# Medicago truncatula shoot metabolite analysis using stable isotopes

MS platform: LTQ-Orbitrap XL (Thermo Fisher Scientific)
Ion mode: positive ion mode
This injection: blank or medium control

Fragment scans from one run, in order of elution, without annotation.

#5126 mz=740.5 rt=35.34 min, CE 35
599.5 = 100
642.8 = 1

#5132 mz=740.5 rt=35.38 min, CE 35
599.5 = 100

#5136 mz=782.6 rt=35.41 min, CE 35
722.5 = 100
723.5 = 75
502.5 = 19
520.4 = 18
598.8 = 12
599.6 = 9
721.5 = 8
713.7 = 4
764.3 = 4
747.3 = 4
469.1 = 4
585.8 = 4
531.2 = 3
670.5 = 3

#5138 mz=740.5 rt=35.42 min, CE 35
599.6 = 100

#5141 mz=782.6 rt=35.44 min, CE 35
722.5 = 100
723.5 = 90
599.5 = 21
502.5 = 20
721.7 = 19
598.3 = 16
520.4 = 12
764.5 = 11
735.3 = 6
501.7 = 5
695.6 = 4
444.7 = 4
696.6 = 3
684.7 = 3

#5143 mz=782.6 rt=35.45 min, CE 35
724.5 = 100
502.6 = 23
503.5 = 21
521.5 = 20
747.3 = 20
765.4 = 19
723.1 = 14
453.4 = 12
671.6 = 12
467.4 = 11
750.7 = 10
599.4 = 10
611.7 = 10
600.7 = 9

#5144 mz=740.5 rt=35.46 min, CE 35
599.5 = 100
696.4 = 2

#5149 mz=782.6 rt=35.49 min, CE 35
724.5 = 100
765.5 = 32
723.5 = 30
503.4 = 29
504.5 = 21
671.6 = 19
725.5 = 19
593.4 = 18
520.5 = 17
453.1 = 15
600.7 = 13
521.4 = 10
747.9 = 10
355.3 = 10

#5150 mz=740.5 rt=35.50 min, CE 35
599.5 = 100

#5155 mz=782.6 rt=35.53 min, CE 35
724.7 = 100
723.6 = 86
765.4 = 57
740.9 = 19
667.5 = 15
526.4 = 14
695.6 = 14
766.4 = 12
487.3 = 12
453.7 = 11
671.3 = 11
741.8 = 10
663.8 = 10
452.5 = 10

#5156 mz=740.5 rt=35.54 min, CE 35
599.5 = 100

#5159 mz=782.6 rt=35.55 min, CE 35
722.4 = 100
723.5 = 64
598.5 = 22
520.4 = 16
599.5 = 12
736.2 = 10
502.5 = 9
721.4 = 8
684.7 = 6
764.1 = 5
738.2 = 5
646.5 = 4
670.7 = 4
696.5 = 4

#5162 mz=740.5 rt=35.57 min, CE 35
599.5 = 100

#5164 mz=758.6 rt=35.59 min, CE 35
281.1 = 100
503.2 = 79
502.6 = 71
333.0 = 61
646.6 = 61
739.3 = 58
496.7 = 56
645.5 = 52
738.4 = 51
740.3 = 48
657.4 = 46
647.7 = 45
496.0 = 41
617.9 = 41

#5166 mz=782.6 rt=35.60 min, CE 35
722.4 = 100
723.5 = 60
502.5 = 17
598.7 = 17
599.7 = 10
721.5 = 8
520.3 = 4
738.5 = 4
524.6 = 3
443.3 = 2
577.0 = 2
718.9 = 2
670.8 = 2
526.5 = 2

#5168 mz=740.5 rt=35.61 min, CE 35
599.5 = 100
696.5 = 1
722.2 = 1

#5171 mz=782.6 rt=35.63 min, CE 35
723.4 = 100
722.4 = 77
520.4 = 16
599.6 = 15
502.4 = 15
598.6 = 10
721.5 = 10
575.3 = 5
503.3 = 3
640.0 = 3
443.5 = 3
415.3 = 3
738.9 = 3
695.7 = 2

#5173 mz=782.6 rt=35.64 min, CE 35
724.5 = 100
755.5 = 23
765.2 = 21
685.8 = 19
600.5 = 16
520.4 = 13
543.4 = 13
746.8 = 12
503.4 = 10
656.2 = 10
504.4 = 10
506.5 = 9
765.9 = 9
521.3 = 9

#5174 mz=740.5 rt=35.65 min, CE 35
599.5 = 100
696.3 = 1

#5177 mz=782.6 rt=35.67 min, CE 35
722.3 = 100
723.5 = 65
599.6 = 18
598.5 = 17
502.4 = 8
764.5 = 7
520.4 = 6
684.7 = 5
597.4 = 4
530.4 = 3
701.8 = 2
349.2 = 2
443.3 = 2
739.7 = 2

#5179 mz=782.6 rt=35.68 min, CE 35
724.5 = 100
765.4 = 29
600.4 = 20
723.3 = 16
520.5 = 12
529.1 = 10
502.5 = 10
389.1 = 9
503.6 = 8
679.1 = 8
725.8 = 7
505.5 = 7
653.2 = 7
709.3 = 6

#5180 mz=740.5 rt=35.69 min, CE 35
599.4 = 100
721.6 = 1

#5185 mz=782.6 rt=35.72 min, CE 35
723.9 = 100
502.5 = 68
724.6 = 49
765.2 = 35
685.4 = 29
600.6 = 19
521.5 = 17
611.7 = 17
617.0 = 16
471.1 = 13
397.2 = 12
520.4 = 12
429.1 = 11
625.2 = 11

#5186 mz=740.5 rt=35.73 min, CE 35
599.5 = 100
696.3 = 1

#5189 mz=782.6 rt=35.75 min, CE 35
722.4 = 100
723.4 = 75
502.4 = 19
598.6 = 19
721.4 = 10
520.5 = 10
599.7 = 10
764.4 = 6
652.8 = 4
611.0 = 4
334.7 = 4
597.8 = 3
697.7 = 3
514.2 = 3

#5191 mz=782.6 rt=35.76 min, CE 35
724.6 = 100
765.3 = 50
502.9 = 38
723.4 = 37
372.5 = 35
335.0 = 21
503.7 = 18
419.6 = 17
671.4 = 15
487.3 = 15
703.9 = 15
600.5 = 13
501.3 = 12
672.1 = 12

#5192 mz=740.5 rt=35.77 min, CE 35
599.4 = 100
642.5 = 1

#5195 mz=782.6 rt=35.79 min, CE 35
722.5 = 100
723.4 = 69
721.8 = 45
598.7 = 21
502.4 = 17
520.3 = 16
599.7 = 10
764.3 = 6
660.1 = 5
719.2 = 4
597.4 = 3
683.6 = 3
525.1 = 3
510.5 = 2

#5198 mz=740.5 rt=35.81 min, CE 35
599.5 = 100
696.4 = 1

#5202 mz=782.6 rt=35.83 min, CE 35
722.4 = 100
723.4 = 85
598.8 = 23
721.7 = 16
502.4 = 10
599.6 = 10
520.4 = 10
598.0 = 5
684.5 = 5
352.4 = 4
698.0 = 3
696.8 = 2
714.1 = 2
585.7 = 2

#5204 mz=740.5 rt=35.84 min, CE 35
599.5 = 100

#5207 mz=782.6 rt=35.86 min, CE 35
722.4 = 100
723.4 = 63
599.5 = 14
520.5 = 13
502.5 = 13
598.5 = 11
721.6 = 5
736.2 = 5
577.7 = 3
764.4 = 3
597.4 = 3
642.8 = 2
697.6 = 2
763.6 = 2

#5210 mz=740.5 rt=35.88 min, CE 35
599.5 = 100
696.5 = 1

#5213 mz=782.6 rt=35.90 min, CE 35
722.6 = 100
723.5 = 36
502.4 = 18
721.9 = 12
599.6 = 8
598.6 = 7
520.3 = 5
578.1 = 3
764.9 = 3
641.7 = 3
501.3 = 3
702.6 = 2
719.6 = 2
525.3 = 2

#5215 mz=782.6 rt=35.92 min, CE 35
724.5 = 100
723.3 = 40
765.5 = 28
685.5 = 20
600.5 = 18
520.2 = 17
503.6 = 17
575.3 = 15
521.8 = 14
671.6 = 13
665.5 = 13
502.8 = 12
737.9 = 11
698.2 = 11

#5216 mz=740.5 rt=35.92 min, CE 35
599.5 = 100
696.4 = 2

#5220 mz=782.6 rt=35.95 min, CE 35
722.4 = 100
723.4 = 85
598.6 = 22
502.6 = 16
721.4 = 12
520.6 = 10
599.4 = 9
597.6 = 5
773.5 = 4
684.5 = 3
764.5 = 3
352.1 = 3
752.0 = 3
519.7 = 3

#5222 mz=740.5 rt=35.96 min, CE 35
599.5 = 100

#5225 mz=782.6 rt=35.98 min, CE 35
722.6 = 100
723.5 = 71
721.9 = 34
598.7 = 16
599.7 = 16
502.4 = 16
520.4 = 13
764.0 = 10
577.5 = 6
525.5 = 5
597.5 = 5
736.1 = 4
560.4 = 3
503.5 = 3

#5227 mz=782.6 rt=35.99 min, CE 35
724.3 = 100
765.4 = 48
503.5 = 29
502.6 = 28
599.6 = 20
521.5 = 16
600.4 = 15
671.6 = 14
683.4 = 13
530.7 = 10
598.0 = 10
747.5 = 10
698.4 = 9
403.5 = 9

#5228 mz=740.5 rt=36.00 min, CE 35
599.5 = 100
642.8 = 1
696.4 = 1

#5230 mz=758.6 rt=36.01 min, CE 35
540.1 = 100
647.5 = 92
496.5 = 79
738.6 = 66
645.7 = 65
641.2 = 62
739.7 = 53
677.7 = 52
502.8 = 50
586.1 = 45
659.6 = 44
741.8 = 43
429.1 = 41
478.5 = 41

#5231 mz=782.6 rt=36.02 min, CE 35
722.4 = 100
723.5 = 51
502.5 = 17
598.6 = 13
721.5 = 10
599.6 = 9
520.4 = 5
597.4 = 3
684.0 = 3
683.1 = 3
581.3 = 2
440.2 = 2
758.5 = 2
764.5 = 2

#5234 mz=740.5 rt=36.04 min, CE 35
599.5 = 100
696.4 = 1

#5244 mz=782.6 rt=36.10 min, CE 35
722.4 = 100
723.5 = 65
598.6 = 18
502.6 = 16
599.5 = 12
520.6 = 11
721.5 = 8
597.4 = 4
750.4 = 4
749.0 = 4
697.3 = 4
764.5 = 3
459.3 = 3
501.7 = 3

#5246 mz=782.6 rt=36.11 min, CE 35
724.6 = 100
765.7 = 35
503.3 = 26
502.5 = 21
445.4 = 16
625.4 = 16
765.0 = 15
619.7 = 14
627.4 = 13
501.8 = 13
455.5 = 12
741.9 = 11
527.4 = 10
635.2 = 10

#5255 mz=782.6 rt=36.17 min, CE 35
722.5 = 100
723.5 = 71
721.9 = 25
502.5 = 21
598.6 = 19
599.5 = 11
520.5 = 9
739.7 = 7
577.6 = 4
764.1 = 4
697.3 = 4
525.2 = 3
695.8 = 3
576.5 = 3

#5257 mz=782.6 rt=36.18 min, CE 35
724.5 = 100
723.7 = 67
671.4 = 50
503.4 = 41
657.4 = 26
521.5 = 21
765.1 = 20
685.7 = 19
737.4 = 18
774.2 = 18
702.4 = 16
600.5 = 14
391.3 = 14
623.6 = 14

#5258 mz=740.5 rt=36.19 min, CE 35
599.5 = 100
696.5 = 1

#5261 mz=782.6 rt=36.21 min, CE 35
722.4 = 100
723.5 = 54
599.6 = 13
502.4 = 12
598.8 = 8
721.4 = 8
598.1 = 8
520.6 = 6
684.5 = 3
763.7 = 3
736.4 = 3
772.8 = 3
576.6 = 2
761.7 = 2

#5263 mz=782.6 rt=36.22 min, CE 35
724.3 = 100
600.7 = 20
503.6 = 20
521.5 = 20
685.8 = 18
765.5 = 17
723.1 = 17
671.5 = 12
761.8 = 11
649.6 = 9
741.9 = 8
599.4 = 8
502.5 = 8
699.0 = 7

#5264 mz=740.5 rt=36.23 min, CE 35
599.4 = 100
721.7 = 1
696.5 = 1

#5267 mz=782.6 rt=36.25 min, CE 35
722.5 = 100
723.4 = 56
721.5 = 18
502.4 = 10
599.5 = 10
598.5 = 8
520.4 = 7
764.4 = 7
525.8 = 4
752.4 = 3
279.3 = 3
526.7 = 3
641.5 = 3
749.4 = 2

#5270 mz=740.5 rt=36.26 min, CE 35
599.5 = 100

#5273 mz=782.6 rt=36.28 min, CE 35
722.5 = 100
723.5 = 62
598.6 = 16
502.6 = 13
599.5 = 11
721.5 = 8
520.5 = 8
764.6 = 8
735.0 = 4
597.3 = 3
684.8 = 3
586.3 = 2
635.0 = 2
332.1 = 2

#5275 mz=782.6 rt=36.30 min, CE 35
724.4 = 100
765.3 = 61
723.5 = 49
503.8 = 25
527.3 = 20
467.3 = 20
722.7 = 18
578.7 = 16
502.1 = 15
600.5 = 14
335.2 = 10
625.5 = 10
565.6 = 9
604.2 = 9

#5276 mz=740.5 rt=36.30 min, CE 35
599.5 = 100
696.3 = 2

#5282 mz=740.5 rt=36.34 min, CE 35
599.5 = 100
697.2 = 1

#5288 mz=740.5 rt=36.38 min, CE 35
599.5 = 100

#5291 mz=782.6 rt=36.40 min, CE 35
722.4 = 100
723.4 = 52
599.5 = 18
598.6 = 15
721.5 = 11
502.5 = 9
520.4 = 4
597.6 = 3
764.4 = 2
683.5 = 2
504.6 = 2
736.7 = 2
484.0 = 1
524.9 = 1

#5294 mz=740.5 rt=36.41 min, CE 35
599.5 = 100
696.4 = 1

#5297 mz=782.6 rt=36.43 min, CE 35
722.5 = 100
723.4 = 71
721.9 = 30
599.7 = 20
598.6 = 18
502.5 = 12
520.5 = 9
691.7 = 4
400.3 = 2
684.7 = 2
253.3 = 2
577.6 = 2
597.7 = 2
453.0 = 1

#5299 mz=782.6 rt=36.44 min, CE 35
724.4 = 100
723.2 = 25
765.7 = 22
503.5 = 15
764.9 = 14
600.5 = 11
520.5 = 10
471.4 = 8
737.3 = 7
485.6 = 7
711.6 = 7
768.1 = 7
738.0 = 6
502.4 = 6

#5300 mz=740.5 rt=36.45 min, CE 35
599.5 = 100
696.3 = 1

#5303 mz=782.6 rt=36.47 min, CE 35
722.5 = 100
723.5 = 72
598.6 = 19
721.5 = 15
599.6 = 13
502.4 = 9
520.3 = 9
597.7 = 2
584.6 = 2
525.4 = 2
466.4 = 2
763.5 = 2
736.4 = 2
632.7 = 1

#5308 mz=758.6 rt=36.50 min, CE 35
502.6 = 100
645.6 = 85
738.9 = 84
740.7 = 78
739.7 = 67
615.5 = 62
647.6 = 46
478.6 = 41
573.5 = 37
659.7 = 37
497.5 = 37
741.6 = 35
429.7 = 32
646.6 = 31

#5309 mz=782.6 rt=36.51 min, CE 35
722.5 = 100
723.5 = 74
598.7 = 14
520.5 = 13
721.8 = 12
599.5 = 11
502.5 = 8
764.1 = 5
748.4 = 4
597.7 = 4
696.4 = 3
670.7 = 2
686.8 = 2
718.7 = 2

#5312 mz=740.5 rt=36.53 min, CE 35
599.5 = 100

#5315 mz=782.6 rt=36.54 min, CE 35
722.5 = 100
723.5 = 39
721.6 = 12
598.5 = 11
502.5 = 10
599.6 = 8
597.8 = 5
520.4 = 4
744.6 = 2
419.0 = 2
763.4 = 2
406.0 = 1
739.7 = 1
713.7 = 1

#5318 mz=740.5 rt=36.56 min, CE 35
599.5 = 100

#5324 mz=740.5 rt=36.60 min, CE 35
599.5 = 100
696.3 = 1

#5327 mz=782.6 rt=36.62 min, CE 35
722.4 = 100
723.4 = 61
721.7 = 17
598.6 = 12
599.6 = 11
502.4 = 5
520.4 = 3
597.5 = 2
764.2 = 2
526.4 = 2
697.4 = 2
575.7 = 2
541.2 = 2
525.4 = 2

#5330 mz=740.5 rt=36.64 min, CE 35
599.5 = 100

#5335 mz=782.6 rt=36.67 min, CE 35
724.4 = 100
503.4 = 41
765.4 = 41
723.5 = 29
447.5 = 28
502.5 = 23
600.6 = 13
520.2 = 11
473.4 = 10
725.0 = 10
405.4 = 8
521.5 = 8
635.4 = 8
689.6 = 7

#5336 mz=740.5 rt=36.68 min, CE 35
599.4 = 100
696.4 = 1

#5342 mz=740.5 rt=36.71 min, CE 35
599.5 = 100
696.5 = 1

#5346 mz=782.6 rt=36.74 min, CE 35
722.3 = 100
723.4 = 58
502.6 = 11
599.6 = 11
598.4 = 11
520.4 = 10
764.3 = 3
752.1 = 2
765.1 = 2
575.5 = 2
577.0 = 2
736.6 = 2
597.5 = 1
499.4 = 1

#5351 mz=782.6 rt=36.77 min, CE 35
722.5 = 100
723.5 = 50
721.7 = 20
502.5 = 18
598.5 = 16
520.3 = 13
764.3 = 10
599.5 = 8
597.6 = 4
485.3 = 3
763.2 = 3
641.5 = 3
683.5 = 3
526.5 = 2

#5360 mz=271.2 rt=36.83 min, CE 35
253.2 = 100
230.1 = 22
250.6 = 17
229.1 = 15
271.2 = 15
235.1 = 12
243.4 = 10
231.2 = 9
254.3 = 8
215.3 = 8
242.3 = 7
256.2 = 7
228.1 = 7
189.2 = 6

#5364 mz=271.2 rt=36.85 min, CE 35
253.2 = 100
250.4 = 13
230.3 = 9
254.1 = 8
197.2 = 7
235.3 = 7
271.3 = 6
242.2 = 6
231.2 = 6
213.2 = 5
217.1 = 5
225.1 = 5
229.4 = 5
256.2 = 4

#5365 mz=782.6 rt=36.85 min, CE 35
722.4 = 100
723.4 = 56
598.4 = 14
599.5 = 13
502.4 = 10
520.5 = 5
764.4 = 3
501.4 = 3
763.5 = 2
655.1 = 2
669.6 = 2
456.4 = 2
718.8 = 2
651.4 = 2

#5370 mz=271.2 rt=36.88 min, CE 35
253.1 = 100
250.3 = 32
230.2 = 30
229.2 = 16
213.1 = 13
271.2 = 13
225.2 = 12
189.3 = 12
243.3 = 11
256.2 = 10
147.3 = 9
125.1 = 9
242.3 = 9
231.1 = 8

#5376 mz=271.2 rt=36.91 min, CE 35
253.1 = 100
271.2 = 20
243.2 = 16
254.3 = 16
257.3 = 12
225.3 = 11
229.3 = 11
215.1 = 10
214.3 = 9
238.9 = 9
228.2 = 9
231.2 = 9
175.2 = 8
197.0 = 7

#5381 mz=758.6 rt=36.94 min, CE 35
496.3 = 100
646.0 = 83
646.7 = 80
502.7 = 66
478.4 = 40
661.0 = 34
418.1 = 33
739.1 = 31
501.3 = 30
630.0 = 28
223.3 = 26
265.2 = 25
391.4 = 24
575.6 = 24

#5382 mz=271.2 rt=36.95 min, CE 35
253.2 = 100
271.2 = 28
243.3 = 19
230.2 = 17
215.2 = 17
231.0 = 16
224.9 = 16
254.3 = 15
201.2 = 12
256.4 = 12
229.2 = 11
186.3 = 9
197.1 = 9
250.7 = 9

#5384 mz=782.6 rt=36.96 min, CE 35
722.5 = 100
723.5 = 69
502.6 = 19
721.7 = 18
598.6 = 15
599.6 = 9
520.4 = 6
763.9 = 4
697.5 = 4
640.7 = 3
597.7 = 3
501.8 = 3
524.6 = 2
498.2 = 2

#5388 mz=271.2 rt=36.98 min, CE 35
253.2 = 100
250.7 = 18
271.3 = 18
215.2 = 17
256.3 = 14
254.3 = 12
230.4 = 11
235.0 = 11
243.3 = 11
239.1 = 10
213.1 = 10
242.3 = 9
258.7 = 9
231.2 = 8

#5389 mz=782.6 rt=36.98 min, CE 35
722.4 = 100
723.5 = 67
598.6 = 16
502.5 = 11
599.6 = 11
520.4 = 8
736.1 = 4
721.2 = 3
597.6 = 3
763.7 = 3
641.8 = 3
705.6 = 2
709.7 = 2
712.4 = 2

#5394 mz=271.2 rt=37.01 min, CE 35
253.1 = 100
271.4 = 27
254.3 = 20
257.0 = 18
242.6 = 16
229.1 = 14
258.8 = 14
230.1 = 11
239.0 = 10
215.3 = 9
157.2 = 7
228.2 = 7
259.6 = 7
225.2 = 6

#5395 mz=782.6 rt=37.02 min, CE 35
722.4 = 100
723.5 = 50
599.5 = 12
502.3 = 8
598.5 = 8
520.5 = 5
764.1 = 3
503.5 = 2
597.5 = 2
642.4 = 2
501.2 = 2
529.0 = 2
684.8 = 2
768.0 = 1

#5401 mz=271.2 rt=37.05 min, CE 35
253.2 = 100
271.2 = 21
230.1 = 14
250.3 = 12
257.2 = 10
235.3 = 9
211.0 = 8
215.2 = 8
256.4 = 8
231.1 = 8
213.1 = 7
243.2 = 7
229.3 = 7
225.2 = 6
